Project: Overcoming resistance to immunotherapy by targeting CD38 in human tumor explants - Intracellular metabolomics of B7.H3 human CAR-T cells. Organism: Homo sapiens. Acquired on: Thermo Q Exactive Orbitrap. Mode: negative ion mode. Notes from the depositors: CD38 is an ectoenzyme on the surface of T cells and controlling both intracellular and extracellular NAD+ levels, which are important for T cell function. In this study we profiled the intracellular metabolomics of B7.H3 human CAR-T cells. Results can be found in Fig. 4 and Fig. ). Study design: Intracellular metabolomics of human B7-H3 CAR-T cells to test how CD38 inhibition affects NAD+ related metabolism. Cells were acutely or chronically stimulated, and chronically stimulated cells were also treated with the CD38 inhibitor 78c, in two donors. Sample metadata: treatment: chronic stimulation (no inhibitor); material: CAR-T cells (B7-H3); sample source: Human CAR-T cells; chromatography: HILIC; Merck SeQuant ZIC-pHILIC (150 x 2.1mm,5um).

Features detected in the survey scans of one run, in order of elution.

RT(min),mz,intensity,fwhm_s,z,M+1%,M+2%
5.30,153.067,1.1e6,23,-,-,-
5.30,301.084,3.1e5,43,-,-,-
5.30,217.035,3.0e5,62,-,-,-
5.30,140.035,2.6e5,48,-,-,-
5.30,414.087,2.4e5,40,-,-,-
5.30,197.056,2.4e5,54,-,-,-
5.30,352.067,1.7e5,50,-,-,-
5.30,244.046,1.6e5,39,-,-,-
5.30,356.110,1.5e5,73,-,-,-
5.32,170.997,2.8e5,218,-,-,-
5.32,330.063,2.0e5,41,-,-,-
5.32,339.083,1.6e5,52,-,-,-
5.34,245.077,2.1e5,28,-,-,-
5.36,132.056,8.5e5,5,-,-,-
5.36,121.052,6.5e5,5,-,-,-
5.36,247.045,5.8e5,54,-,-,-
5.36,201.059,2.4e5,17,-,-,-
5.36,166.061,1.4e5,31,-,-,-
5.38,225.051,9.5e5,44,-,-,-
5.38,260.049,3.4e5,38,-,-,-
5.38,346.058,2.7e5,69,-,-,-
5.38,129.038,2.3e5,67,-,-,-
5.38,74.025,1.9e5,74,-,-,-
5.40,356.079,2.5e5,10,-,-,-
5.40,443.063,1.9e5,13,-,-,-
5.40,475.089,1.8e5,13,-,-,-
5.40,125.900,1.7e5,30,-,-,-
5.40,273.061,1.7e5,41,-,-,-
5.42,250.007,1.0e6,13,-,-,-
5.42,385.106,6.7e5,12,1,16,-
5.42,301.073,5.6e5,12,-,-,-
5.42,188.986,3.7e5,14,-,-,-
5.42,152.035,3.5e5,20,-,-,-
5.42,327.100,1.9e5,12,-,-,-
5.42,164.056,1.8e5,61,-,-,-
5.42,384.108,1.4e5,14,-,-,-
5.44,347.042,6.9e5,15,-,-,-
5.44,183.006,3.7e5,10,-,-,-
5.44,259.056,2.1e5,68,-,-,-
5.44,252.002,1.6e5,10,-,-,-
5.46,173.026,4.9e5,14,-,-,-
5.46,327.984,4.3e5,16,-,-,-
5.46,245.011,2.8e5,14,-,-,-
5.46,346.046,1.8e5,13,-,-,-
5.46,321.063,1.5e5,12,-,-,-
5.48,257.030,9.5e5,49,-,-,-
5.48,245.047,8.3e5,12,1,10,-
5.48,101.024,7.2e5,21,-,-,-
5.48,165.040,6.4e5,85,-,-,-
5.48,463.035,3.2e5,38,-,-,-
5.48,461.074,2.3e5,15,-,-,-
5.48,319.047,1.9e5,14,-,-,-
5.48,371.062,1.8e5,49,-,-,-
5.48,256.027,1.8e5,14,-,-,-
5.48,301.056,1.8e5,62,-,-,-
5.48,301.037,1.6e5,13,-,-,-
5.50,136.101,6.4e5,15,-,-,-
5.50,360.065,4.2e5,35,1,21,-
5.50,103.999,3.5e5,236,-,-,-
5.50,218.067,3.3e5,62,-,-,-
5.50,244.050,1.7e5,9,-,-,-
5.50,329.051,1.7e5,77,-,-,-
5.50,105.936,1.5e5,115,-,-,-
5.53,224.092,2.3e5,15,-,-,-
5.55,231.109,3.0e5,15,-,-,-
5.55,357.046,2.6e5,40,-,-,-
5.57,228.098,4.6e5,17,-,-,-
5.57,463.072,3.4e5,47,-,-,-
5.57,247.094,1.4e5,43,-,-,-
5.61,94.984,1.4e5,22,-,-,-
5.63,331.031,2.1e5,34,-,-,-
5.65,351.019,1.4e5,42,-,-,-
5.69,144.030,2.5e5,106,-,-,-
5.73,294.993,7.8e5,106,1,7,-
5.73,116.035,4.0e5,15,-,-,-
5.73,336.898,2.2e5,95,1,24,-
5.75,114.019,2.2e5,26,-,-,-
5.83,293.997,2.1e5,93,-,-,-
5.83,371.974,1.6e5,77,-,-,-
5.86,372.970,6.1e5,82,-,-,-
5.88,198.040,5.8e5,72,-,-,-
5.88,206.067,3.7e5,35,-,-,-
5.88,246.033,2.5e5,37,1,22,-
5.88,257.077,2.1e5,33,-,-,-
5.90,171.041,1.6e5,14,-,-,-
5.92,131.090,4.3e5,18,-,-,-
5.92,201.040,4.2e5,43,-,-,-
5.92,111.020,3.2e5,33,-,-,-
5.92,154.051,2.9e5,70,-,-,-
5.92,112.988,1.6e5,8,-,-,-
5.94,136.101,3.3e5,19,-,-,-
5.94,289.056,2.1e5,59,-,-,-
6.00,231.109,1.7e5,23,-,-,-
6.02,230.086,1.7e5,43,-,-,-
6.10,339.057,1.5e5,37,-,-,-
6.14,112.988,4.1e5,12,-,-,-
6.14,141.019,2.3e5,39,-,-,-
6.14,344.976,1.8e5,62,-,-,-
6.16,71.014,5.0e5,50,-,-,-
6.16,275.088,1.5e5,16,-,-,-
